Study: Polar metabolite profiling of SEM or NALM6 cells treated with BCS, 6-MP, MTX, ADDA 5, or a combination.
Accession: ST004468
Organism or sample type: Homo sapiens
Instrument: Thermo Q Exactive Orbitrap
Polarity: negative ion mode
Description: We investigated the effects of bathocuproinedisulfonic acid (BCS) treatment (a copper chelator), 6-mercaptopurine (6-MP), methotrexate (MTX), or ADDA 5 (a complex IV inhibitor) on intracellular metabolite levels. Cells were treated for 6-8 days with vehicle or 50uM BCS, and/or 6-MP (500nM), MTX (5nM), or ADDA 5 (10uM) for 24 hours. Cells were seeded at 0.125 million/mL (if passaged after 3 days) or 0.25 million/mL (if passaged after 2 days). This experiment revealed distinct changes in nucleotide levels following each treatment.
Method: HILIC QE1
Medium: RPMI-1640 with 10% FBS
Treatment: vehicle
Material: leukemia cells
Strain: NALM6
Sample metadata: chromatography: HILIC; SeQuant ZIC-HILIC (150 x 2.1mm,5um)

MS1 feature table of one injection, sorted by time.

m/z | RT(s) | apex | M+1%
173.105 | 833 | 2.8e6 | 7
127.004 | 833 | 1.3e6 | -
166.015 | 833 | 1.0e6 | -
110.025 | 833 | 8.5e5 | -
163.025 | 833 | 4.9e5 | -
199.008 | 837 | 1.2e6 | 13
183.113 | 837 | 9.8e5 | -
191.020 | 838 | 1.7e6 | -
229.977 | 838 | 1.4e6 | 7
251.016 | 838 | 1.1e6 | 5
254.016 | 838 | 6.7e5 | -
103.004 | 843 | 4.4e5 | -
306.986 | 845 | 2.8e6 | 11
335.017 | 845 | 2.2e6 | 15
229.977 | 845 | 1.1e6 | -
257.982 | 845 | 5.9e5 | 14
293.176 | 845 | 4.7e5 | 21
442.933 | 845 | 4.7e5 | -
335.017 | 850 | 2.5e6 | -
154.015 | 852 | 7.2e6 | 6
306.986 | 852 | 2.8e6 | 13
170.010 | 852 | 2.7e6 | 6
185.987 | 852 | 1.3e6 | 7
106.996 | 852 | 1.2e6 | 7
116.929 | 852 | 1.0e6 | -
199.008 | 852 | 1.0e6 | 14
123.999 | 852 | 1.0e6 | -
131.083 | 852 | 9.4e5 | -
255.233 | 852 | 7.7e5 | 19
194.906 | 852 | 6.9e5 | -
103.004 | 852 | 6.8e5 | -
293.176 | 852 | 6.0e5 | -
215.003 | 852 | 4.9e5 | 16
154.948 | 852 | 4.6e5 | -
152.989 | 852 | 4.6e5 | -
155.000 | 852 | 4.2e5 | -
229.977 | 853 | 1.7e6 | -
366.971 | 853 | 1.0e6 | 14
257.982 | 853 | 6.6e5 | -
364.991 | 853 | 6.6e5 | -
197.003 | 853 | 4.4e5 | -
321.002 | 853 | 4.1e5 | -
275.014 | 853 | 3.9e5 | 14
251.016 | 854 | 5.4e5 | 8
154.015 | 860 | 6.2e6 | -
175.025 | 860 | 4.5e6 | -
170.010 | 860 | 3.0e6 | 6
138.020 | 860 | 2.4e6 | 7
185.987 | 860 | 1.4e6 | -
116.929 | 860 | 1.3e6 | -
194.906 | 860 | 1.0e6 | -
89.025 | 860 | 1.0e6 | -
136.041 | 860 | 9.6e5 | -
117.019 | 860 | 9.0e5 | -
134.047 | 860 | 7.8e5 | -
255.233 | 860 | 7.6e5 | 19
165.041 | 860 | 6.4e5 | -
123.009 | 860 | 4.9e5 | -
212.075 | 860 | 4.9e5 | -
177.031 | 860 | 4.6e5 | -
179.056 | 860 | 4.2e5 | -
154.948 | 860 | 4.2e5 | -
183.013 | 860 | 3.9e5 | -
306.986 | 861 | 2.8e6 | 11
257.982 | 861 | 7.1e5 | 14
147.030 | 861 | 3.8e6 | 6
129.020 | 861 | 3.6e6 | -
145.014 | 861 | 3.3e6 | 5
105.019 | 861 | 2.9e6 | -
88.988 | 861 | 2.3e6 | -
127.004 | 861 | 1.8e6 | 5
80.965 | 861 | 1.3e6 | -
99.009 | 861 | 1.1e6 | -
101.025 | 861 | 1.0e6 | -
110.025 | 861 | 1.0e6 | -
191.020 | 861 | 9.9e5 | -
88.004 | 861 | 9.7e5 | -
75.009 | 861 | 9.5e5 | -
122.025 | 861 | 9.4e5 | 6
87.009 | 861 | 7.8e5 | -
167.005 | 861 | 4.6e5 | -
254.016 | 861 | 4.1e5 | -
95.980 | 861 | 4.0e5 | -
111.009 | 863 | 1.0e6 | 6
229.977 | 870 | 3.2e6 | 8
335.017 | 870 | 3.1e6 | 16
306.986 | 870 | 3.0e6 | -
185.987 | 870 | 2.2e6 | 6
251.016 | 870 | 9.1e5 | 8
382.965 | 870 | 3.9e5 | -
103.004 | 873 | 6.0e5 | -
106.996 | 875 | 1.3e6 | -
366.971 | 875 | 1.3e6 | 17
364.991 | 875 | 8.3e5 | -
257.982 | 875 | 7.9e5 | -
255.233 | 875 | 7.7e5 | -
410.961 | 876 | 6.8e5 | 24
170.010 | 879 | 6.4e6 | 6
335.017 | 879 | 3.9e6 | 13
306.986 | 879 | 3.4e6 | 12
